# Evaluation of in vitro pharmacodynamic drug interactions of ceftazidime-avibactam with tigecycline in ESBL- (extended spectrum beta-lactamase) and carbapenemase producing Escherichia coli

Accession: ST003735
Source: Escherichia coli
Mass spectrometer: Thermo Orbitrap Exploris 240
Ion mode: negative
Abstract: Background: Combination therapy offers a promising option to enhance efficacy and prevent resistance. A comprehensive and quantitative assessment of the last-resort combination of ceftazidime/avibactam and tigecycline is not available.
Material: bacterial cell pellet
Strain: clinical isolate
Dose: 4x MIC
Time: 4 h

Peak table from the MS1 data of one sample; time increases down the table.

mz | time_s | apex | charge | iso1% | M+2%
133.0144 | 909 | 1.5e6 | - | - | -
247.9902 | 909 | 6.9e4 | - | - | -
606.6548 | 910 | 4.1e5 | 2 | 55 | -
614.6414 | 910 | 1.9e5 | 2 | 60 | -
625.6325 | 910 | 1.7e5 | 2 | 42 | -
66.1856 | 910 | 1.1e5 | - | - | -
636.6234 | 910 | 9.4e4 | 2 | 69 | -
220.9713 | 910 | 1.1e5 | - | - | -
618.1472 | 910 | 7.7e4 | 2 | 38 | -
73.0296 | 911 | 4.9e5 | - | - | -
106.0412 | 911 | 3.8e5 | - | - | -
172.9582 | 916 | 5.0e5 | - | - | -
61.0182 | 916 | 1.8e6 | - | - | -
146.9662 | 916 | 7.0e5 | - | - | -
61.0182 | 917 | 1.9e6 | - | - | -
65.0146 | 917 | 2.5e5 | - | - | -
106.0412 | 919 | 3.7e5 | - | - | -
172.9581 | 921 | 5.4e5 | - | - | -
61.0182 | 921 | 1.9e6 | - | - | -
73.0296 | 921 | 4.8e5 | - | - | -
73.0296 | 926 | 4.6e5 | - | - | -
164.8957 | 926 | 7.7e4 | - | - | -
438.5846 | 927 | 9.7e5 | 2 | 29 | -
240.8710 | 927 | 2.3e5 | - | - | -
238.8703 | 927 | 1.7e5 | - | - | -
96.9698 | 928 | 1.6e5 | - | - | -
237.8715 | 928 | 1.6e5 | - | - | -
234.8724 | 928 | 1.5e5 | - | - | -
162.8937 | 928 | 1.8e5 | - | - | -
159.8941 | 928 | 1.2e5 | - | - | -
160.8930 | 928 | 1.2e5 | - | - | -
239.8717 | 928 | 9.1e4 | - | - | -
236.8707 | 928 | 9.1e4 | - | - | -
141.0171 | 929 | 1.8e6 | - | - | -
156.8951 | 929 | 1.0e5 | - | - | -
242.8730 | 929 | 8.9e4 | - | - | -
194.9061 | 930 | 1.4e6 | - | - | -
83.0252 | 930 | 5.6e5 | - | - | -
89.0245 | 930 | 3.6e5 | - | - | -
172.9582 | 931 | 5.3e5 | - | - | -
106.0412 | 933 | 2.2e5 | - | - | -
121.0297 | 933 | 1.0e5 | - | - | -
134.8949 | 935 | 2.4e5 | - | - | -
61.0182 | 936 | 2.0e6 | - | - | -
194.9061 | 938 | 1.4e6 | - | - | -
172.9581 | 938 | 5.9e5 | - | - | -
179.0384 | 938 | 1.7e5 | - | - | -
61.0182 | 939 | 1.9e6 | - | - | -
73.0296 | 939 | 4.5e5 | - | - | -
83.0252 | 940 | 5.2e5 | - | - | -
116.9287 | 940 | 4.6e5 | - | - | -
432.5591 | 940 | 1.6e5 | 2 | 32 | -
60.0188 | 942 | 7.8e4 | - | - | -
61.0182 | 946 | 1.8e6 | - | - | -
89.0245 | 947 | 3.9e5 | - | - | -
172.9581 | 948 | 6.2e5 | - | - | -
61.0182 | 948 | 1.9e6 | - | - | -
141.0171 | 948 | 1.9e6 | - | - | -
156.9911 | 948 | 3.8e5 | - | - | -
668.1653 | 949 | 7.4e4 | 3 | 89 | -
61.0182 | 950 | 1.9e6 | - | - | -
194.9061 | 950 | 1.5e6 | - | - | -
278.0007 | 950 | 2.3e5 | - | - | -
250.9818 | 950 | 4.2e5 | - | - | -
252.9788 | 950 | 1.6e5 | - | - | -
179.0384 | 952 | 1.5e5 | - | - | -
141.0171 | 956 | 1.9e6 | - | - | -
61.0182 | 957 | 1.9e6 | - | - | -
179.0383 | 958 | 1.5e5 | - | - | -
172.9581 | 958 | 7.4e5 | - | - | -
89.0245 | 958 | 3.9e5 | - | - | -
61.0182 | 959 | 1.9e6 | - | - | -
121.0297 | 962 | 1.2e5 | - | - | -
141.0171 | 964 | 1.8e6 | - | - | -
61.0182 | 965 | 1.8e6 | - | - | -
83.0251 | 965 | 5.2e5 | - | - | -
156.9911 | 966 | 3.4e5 | - | - | -
106.0412 | 967 | 2.0e5 | - | - | -
61.0182 | 971 | 1.9e6 | - | - | -
83.0252 | 972 | 4.8e5 | - | - | -
194.9060 | 973 | 1.9e6 | 1 | 0 | -
133.0144 | 973 | 1.7e6 | - | - | -
96.9698 | 974 | 1.9e5 | - | - | -
328.9593 | 974 | 9.4e4 | - | - | -
230.5299 | 975 | 8.2e4 | - | - | -
179.0383 | 975 | 1.6e5 | - | - | -
61.0181 | 977 | 1.8e6 | - | - | -
83.0251 | 977 | 5.6e5 | - | - | -
134.8948 | 978 | 2.4e5 | - | - | -
116.9287 | 978 | 5.6e5 | - | - | -
535.0847 | 980 | 1.7e5 | 2 | 35 | -
83.0251 | 981 | 5.0e5 | - | - | -
287.9118 | 982 | 7.5e4 | 1 | 13 | -
205.0356 | 982 | 9.4e4 | - | - | -
173.9578 | 983 | 8.8e4 | - | - | -
141.0171 | 983 | 1.5e6 | - | - | -
286.9122 | 984 | 4.5e5 | - | - | -
288.9092 | 984 | 1.8e5 | - | - | -
106.0412 | 985 | 3.9e5 | - | - | -
355.9785 | 985 | 1.2e5 | - | - | -
116.9287 | 985 | 6.6e5 | - | - | -
83.0252 | 985 | 6.1e5 | - | - | -
65.0146 | 985 | 3.0e5 | - | - | -
208.9348 | 986 | 8.6e5 | - | - | -
210.9319 | 986 | 3.3e5 | - | - | -
89.0245 | 987 | 4.3e5 | - | - | -
61.0182 | 987 | 1.9e6 | - | - | -
209.9344 | 987 | 9.4e4 | - | - | -
191.0200 | 988 | 1.9e5 | - | - | -
89.0245 | 989 | 3.9e5 | - | - | -
350.8611 | 990 | 1.2e5 | - | - | -
237.9532 | 990 | 9.3e4 | - | - | -
235.9538 | 991 | 2.3e5 | - | - | -
73.0296 | 993 | 4.4e5 | - | - | -
61.0181 | 994 | 1.9e6 | - | - | -
272.8834 | 994 | 6.6e5 | - | - | -
273.8833 | 994 | 1.4e5 | - | - | -
87.0089 | 994 | 6.9e4 | - | - | -
313.9313 | 994 | 4.0e5 | - | - | -
116.9287 | 995 | 7.2e5 | - | - | -
179.0384 | 995 | 1.8e5 | - | - | -
314.9307 | 997 | 1.6e5 | 1 | 7 | -
83.0252 | 998 | 5.5e5 | - | - | -
172.9581 | 999 | 9.2e5 | - | - | -
146.9662 | 999 | 2.7e5 | - | - | -
141.0171 | 999 | 1.5e6 | - | - | -
364.8899 | 1000 | 6.9e4 | - | - | -
172.9581 | 1000 | 9.6e5 | - | - | -
73.0296 | 1000 | 4.7e5 | - | - | -
146.9662 | 1002 | 2.6e5 | - | - | -
116.9287 | 1003 | 7.3e5 | - | - | -
83.0252 | 1004 | 6.6e5 | - | - | -
65.0146 | 1004 | 3.7e5 | - | - | -
106.0412 | 1004 | 3.6e5 | 1 | 6 | -
68.0143 | 1004 | 1.6e5 | - | - | -
91.0303 | 1004 | 1.2e5 | - | - | -
134.8949 | 1006 | 2.3e5 | - | - | -
116.9287 | 1007 | 7.0e5 | - | - | -
61.0182 | 1008 | 1.9e6 | - | - | -
173.9577 | 1008 | 1.0e5 | - | - | -
61.0182 | 1010 | 1.8e6 | - | - | -
73.0296 | 1010 | 4.6e5 | - | - | -
116.9287 | 1011 | 7.1e5 | - | - | -
146.9662 | 1011 | 2.6e5 | - | - | -
391.9091 | 1011 | 9.7e4 | - | - | -
89.0245 | 1013 | 4.1e5 | - | - | -
83.0252 | 1014 | 5.9e5 | - | - | -
73.0296 | 1017 | 5.0e5 | - | - | -
61.0182 | 1017 | 1.9e6 | - | - | -
172.9582 | 1019 | 9.9e5 | - | - | -
106.0412 | 1020 | 4.3e5 | - | - | -
60.0181 | 1021 | 8.4e4 | - | - | -
173.9578 | 1022 | 1.2e5 | - | - | -
61.0182 | 1022 | 1.8e6 | - | - | -
83.0252 | 1022 | 6.4e5 | - | - | -
73.0296 | 1022 | 4.3e5 | - | - | -
166.9840 | 1026 | 2.5e5 | - | - | -
61.0182 | 1029 | 1.9e6 | - | - | -
89.0245 | 1031 | 3.6e5 | - | - | -
179.0384 | 1031 | 1.7e5 | - | - | -
106.0412 | 1032 | 5.3e5 | 1 | 4 | -
65.0146 | 1032 | 3.6e5 | 1 | 3 | -
83.0252 | 1032 | 6.6e5 | - | - | -
174.9550 | 1033 | 8.4e4 | - | - | -
194.9060 | 1034 | 2.1e6 | - | - | -
61.0182 | 1034 | 1.8e6 | - | - | -
146.9662 | 1034 | 2.9e5 | - | - | -
61.0181 | 1035 | 1.9e6 | - | - | -
154.9476 | 1035 | 2.3e5 | - | - | -
116.9287 | 1037 | 5.6e5 | - | - | -
134.8948 | 1037 | 1.5e5 | - | - | -
73.0296 | 1037 | 4.7e5 | - | - | -
65.0146 | 1037 | 3.0e5 | - | - | -
61.0182 | 1038 | 1.9e6 | - | - | -
89.0245 | 1039 | 3.9e5 | - | - | -
61.0182 | 1039 | 1.9e6 | - | - | -
194.9060 | 1040 | 1.9e6 | - | - | -
172.9581 | 1041 | 1.1e6 | - | - | -
89.0245 | 1042 | 3.8e5 | - | - | -
256.9613 | 1042 | 7.3e4 | - | - | -
154.9476 | 1043 | 2.2e5 | - | - | -
61.0182 | 1044 | 1.9e6 | - | - | -
116.9287 | 1046 | 5.1e5 | - | - | -
73.0296 | 1047 | 4.6e5 | - | - | -
83.0252 | 1050 | 6.7e5 | - | - | -
65.0146 | 1050 | 3.6e5 | - | - | -
203.0233 | 1050 | 8.6e4 | - | - | -
61.0182 | 1050 | 1.9e6 | - | - | -
61.0182 | 1055 | 1.8e6 | - | - | -
172.9581 | 1056 | 1.1e6 | - | - | -
116.9287 | 1057 | 4.7e5 | - | - | -
89.0245 | 1057 | 3.8e5 | - | - | -
141.0171 | 1057 | 1.5e6 | - | - | -
116.9287 | 1059 | 4.9e5 | - | - | -
194.9061 | 1059 | 1.8e6 | 1 | 0 | -
73.0296 | 1059 | 4.5e5 | - | - | -
232.9249 | 1059 | 3.4e5 | - | - | -
166.9840 | 1060 | 2.4e5 | - | - | -
89.0245 | 1061 | 3.8e5 | - | - | -
202.0265 | 1062 | 7.3e4 | - | - | -
61.0182 | 1062 | 1.8e6 | - | - | -
172.9581 | 1066 | 1.1e6 | - | - | -
127.0015 | 1066 | 1.2e5 | - | - | -
60.0174 | 1067 | 2.3e6 | 1 | 2 | -
194.9061 | 1067 | 1.7e6 | - | - | -
61.0182 | 1067 | 2.0e6 | - | - | -
165.0196 | 1067 | 2.2e5 | - | - | -
116.9287 | 1069 | 4.9e5 | - | - | -
89.0245 | 1069 | 3.9e5 | - | - | -
146.9662 | 1070 | 3.4e5 | - | - | -
61.0182 | 1071 | 1.8e6 | - | - | -
194.9061 | 1073 | 1.5e6 | - | - | -
73.0296 | 1073 | 4.6e5 | - | - | -
83.0252 | 1076 | 6.8e5 | - | - | -
133.0146 | 1079 | 3.0e5 | - | - | -
106.0412 | 1082 | 1.0e6 | 1 | 5 | -
83.0252 | 1082 | 8.9e5 | - | - | -
65.0146 | 1082 | 5.7e5 | - | - | -
91.0303 | 1082 | 2.2e5 | - | - | -
68.0143 | 1082 | 2.2e5 | - | - | -
145.0523 | 1082 | 9.1e4 | - | - | -
61.0182 | 1083 | 1.9e6 | - | - | -
146.9662 | 1083 | 4.7e5 | - | - | -
172.9582 | 1084 | 6.3e5 | - | - | -
61.0182 | 1084 | 1.9e6 | - | - | -
116.9287 | 1084 | 4.9e5 | - | - | -
91.0303 | 1084 | 1.6e5 | - | - | -
61.0182 | 1086 | 2.0e6 | - | - | -
61.0182 | 1088 | 2.0e6 | - | - | -
73.0296 | 1089 | 5.4e5 | - | - | -
106.0412 | 1089 | 1.4e6 | - | - | -
65.0146 | 1089 | 7.2e5 | - | - | -
60.0181 | 1089 | 9.7e4 | - | - | -
145.0522 | 1091 | 1.3e5 | - | - | -
116.9727 | 1091 | 8.9e4 | - | - | -
163.0629 | 1091 | 7.9e4 | - | - | -
194.9061 | 1092 | 1.9e6 | 1 | 0 | -
121.0297 | 1092 | 7.5e4 | - | - | -
61.0182 | 1094 | 1.9e6 | - | - | -
61.9890 | 1096 | 1.8e5 | - | - | -
171.8320 | 1097 | 1.0e5 | - | - | -
65.0146 | 1098 | 5.5e5 | - | - | -
116.9287 | 1099 | 6.6e5 | - | - | -
83.0252 | 1101 | 8.2e5 | - | - | -
172.9581 | 1101 | 5.4e5 | - | - | -
106.0412 | 1102 | 1.2e6 | - | - | -
61.0182 | 1102 | 2.1e6 | - | - | -
65.0146 | 1102 | 5.2e5 | - | - | -
171.8320 | 1104 | 1.4e5 | - | - | -
146.9662 | 1106 | 3.5e5 | - | - | -
61.0182 | 1106 | 2.1e6 | - | - | -
167.8369 | 1106 | 3.7e5 | - | - | -
106.0412 | 1107 | 1.6e6 | - | - | -
83.0252 | 1107 | 9.3e5 | - | - | -
65.0146 | 1107 | 6.8e5 | - | - | -
148.0519 | 1107 | 9.5e4 | - | - | -
122.0362 | 1107 | 8.2e4 | - | - | -
106.0412 | 1108 | 2.1e6 | 1 | 6 | -
68.0143 | 1109 | 3.6e5 | - | - | -
107.0365 | 1109 | 2.5e5 | - | - | -
145.0522 | 1109 | 1.9e5 | - | - | -
66.0098 | 1109 | 1.1e5 | - | - | -
134.0362 | 1109 | 9.2e4 | - | - | -
131.0365 | 1109 | 8.8e4 | - | - | -
108.0205 | 1109 | 6.9e4 | - | - | -
61.0181 | 1110 | 2.0e6 | - | - | -
167.8369 | 1111 | 3.8e5 | - | - | -
171.8321 | 1111 | 1.4e5 | - | - | -
61.0183 | 1111 | 2.0e6 | - | - | -
73.0296 | 1113 | 6.1e5 | - | - | -
61.0182 | 1114 | 2.1e6 | - | - | -
73.0296 | 1114 | 5.8e5 | - | - | -
148.0518 | 1114 | 1.5e5 | - | - | -
122.0362 | 1114 | 1.2e5 | - | - | -
121.0521 | 1114 | 9.5e4 | - | - | -
66.0098 | 1114 | 8.6e4 | - | - | -
108.0205 | 1114 | 7.8e4 | - | - | -
61.0182 | 1116 | 2.0e6 | - | - | -
107.0365 | 1116 | 3.1e5 | - | - | -
132.0569 | 1116 | 2.7e5 | - | - | -
145.0522 | 1116 | 2.5e5 | 1 | 7 | -
120.0569 | 1116 | 1.8e5 | - | - | -
163.0628 | 1116 | 1.8e5 | - | - | -
130.0412 | 1116 | 1.6e5 | - | - | -
118.0412 | 1116 | 1.4e5 | - | - | -
136.0518 | 1116 | 1.4e5 | - | - | -
110.0361 | 1116 | 1.2e5 | - | - | -
159.0679 | 1116 | 1.2e5 | - | - | -
123.0566 | 1116 | 1.1e5 | - | - | -
131.0365 | 1116 | 1.0e5 | - | - | -
105.0460 | 1116 | 1.0e5 | - | - | -
107.0252 | 1116 | 9.7e4 | - | - | -
147.0678 | 1116 | 8.2e4 | - | - | -
144.0569 | 1116 | 7.9e4 | - | - | -
138.0675 | 1116 | 7.6e4 | - | - | -
173.0835 | 1116 | 7.5e4 | - | - | -
198.0787 | 1116 | 7.3e4 | - | - | -
116.0256 | 1116 | 6.9e4 | - | - | -
134.0726 | 1116 | 6.9e4 | - | - | -
73.0296 | 1119 | 6.4e5 | - | - | -
186.0788 | 1119 | 1.2e5 | - | - | -
175.0628 | 1119 | 9.8e4 | - | - | -
60.0173 | 1119 | 9.2e4 | - | - | -
189.0785 | 1119 | 8.1e4 | - | - | -
225.0897 | 1119 | 7.0e4 | - | - | -
61.0182 | 1121 | 2.1e6 | - | - | -
85.9997 | 1121 | 1.2e5 | - | - | -
196.9048 | 1121 | 6.9e4 | 1 | 17 | -
131.0365 | 1123 | 1.1e5 | - | - | -
171.8319 | 1124 | 1.4e5 | - | - | -
225.0896 | 1125 | 7.4e4 | - | - | -
196.9103 | 1126 | 7.0e4 | - | - | -
171.8320 | 1127 | 1.5e5 | - | - | -
61.0182 | 1127 | 2.1e6 | - | - | -
61.0182 | 1129 | 2.0e6 | - | - | -
65.0146 | 1129 | 1.4e6 | - | - | -
131.0365 | 1129 | 1.0e5 | - | - | -
239.1053 | 1129 | 8.0e4 | - | - | -
196.0631 | 1129 | 6.9e4 | - | - | -
216.0893 | 1130 | 9.4e4 | - | - | -
73.0296 | 1132 | 7.0e5 | - | - | -
171.8321 | 1133 | 1.4e5 | - | - | -
213.0897 | 1135 | 1.3e5 | - | - | -
200.0944 | 1135 | 1.0e5 | - | - | -
237.0896 | 1135 | 8.1e4 | - | - | -
156.0570 | 1135 | 7.1e4 | - | - | -
61.9890 | 1136 | 9.7e4 | - | - | -
61.0181 | 1136 | 2.0e6 | - | - | -
109.0409 | 1136 | 7.3e5 | - | - | -
145.0522 | 1136 | 4.4e5 | - | - | -
159.0679 | 1136 | 2.5e5 | - | - | -
131.0365 | 1136 | 1.8e5 | - | - | -
66.0098 | 1136 | 1.2e5 | - | - | -
161.0835 | 1136 | 8.5e4 | - | - | -
61.9880 | 1136 | 7.7e4 | - | - | -
107.0365 | 1137 | 4.9e5 | 1 | 5 | -
171.0679 | 1137 | 3.7e5 | - | - | -
157.0522 | 1137 | 2.5e5 | - | - | -
186.0788 | 1137 | 2.4e5 | - | - | -
175.0628 | 1137 | 1.5e5 | - | - | -
225.0897 | 1137 | 1.2e5 | - | - | -
172.0632 | 1137 | 1.2e5 | 1 | 14 | -
185.0836 | 1137 | 9.9e4 | - | - | -
210.0788 | 1137 | 9.1e4 | - | - | -
212.0944 | 1137 | 9.0e4 | - | - | -
183.0678 | 1137 | 8.9e4 | - | - | -
187.0628 | 1137 | 8.8e4 | - | - | -
184.0632 | 1137 | 8.0e4 | - | - | -
214.0737 | 1137 | 7.5e4 | - | - | -
216.0893 | 1137 | 7.3e4 | - | - | -
61.0183 | 1137 | 1.9e6 | - | - | -
130.0413 | 1137 | 2.4e5 | 1 | 8 | -
116.0256 | 1137 | 8.8e4 | - | - | -
90.0099 | 1137 | 8.7e4 | - | - | -
73.0296 | 1139 | 6.9e5 | - | - | -
61.0183 | 1139 | 2.1e6 | - | - | -
196.9029 | 1140 | 1.1e5 | - | - | -
90.0099 | 1142 | 1.2e5 | - | - | -
701.9960 | 1142 | 6.9e4 | 1 | 25 | -
65.0146 | 1142 | 1.3e6 | - | - | -
66.0098 | 1142 | 1.9e5 | - | - | -
106.0412 | 1145 | 2.3e6 | - | - | -
171.8320 | 1147 | 1.4e5 | - | - | -
65.0146 | 1147 | 1.3e6 | - | - | -
701.4939 | 1152 | 1.0e5 | - | - | -
714.5022 | 1152 | 8.7e4 | - | - | -
61.0182 | 1154 | 2.0e6 | - | - | -
65.0146 | 1154 | 1.6e6 | - | - | -
83.0252 | 1154 | 1.5e6 | - | - | -
73.0296 | 1156 | 7.5e5 | - | - | -
68.0143 | 1157 | 3.8e5 | - | - | -
136.8634 | 1157 | 8.0e4 | - | - | -
65.0146 | 1158 | 1.7e6 | - | - | -
83.0252 | 1158 | 1.3e6 | - | - | -
171.8321 | 1159 | 1.3e5 | - | - | -
61.0182 | 1161 | 2.1e6 | - | - | -
101.0609 | 1161 | 3.8e5 | - | - | -
145.0522 | 1164 | 7.6e5 | - | - | -
92.0255 | 1164 | 5.2e5 | - | - | -
65.9986 | 1164 | 3.3e5 | - | - | -
96.0568 | 1164 | 1.6e5 | - | - | -
108.0205 | 1164 | 1.4e5 | - | - | -
158.0475 | 1164 | 8.5e4 | - | - | -
84.0285 | 1164 | 7.2e4 | - | - | -
67.0302 | 1165 | 3.0e5 | - | - | -
66.0098 | 1165 | 3.0e5 | - | - | -
90.0099 | 1165 | 1.9e5 | - | - | -
116.0256 | 1165 | 1.9e5 | - | - | -
160.0519 | 1165 | 9.8e4 | - | - | -
146.0362 | 1165 | 7.5e4 | - | - | -
61.0182 | 1165 | 2.1e6 | - | - | -
175.0627 | 1168 | 2.6e5 | - | - | -
214.0737 | 1168 | 1.1e5 | - | - | -
239.1052 | 1168 | 1.0e5 | - | - | -
109.0409 | 1168 | 1.5e6 | - | - | -
107.0364 | 1168 | 1.3e6 | 1 | 3 | -
91.0303 | 1168 | 1.2e6 | - | - | -
145.0521 | 1168 | 9.5e5 | 1 | 8 | -
171.0679 | 1168 | 7.9e5 | 1 | 10 | -
124.0518 | 1168 | 7.4e5 | - | - | -
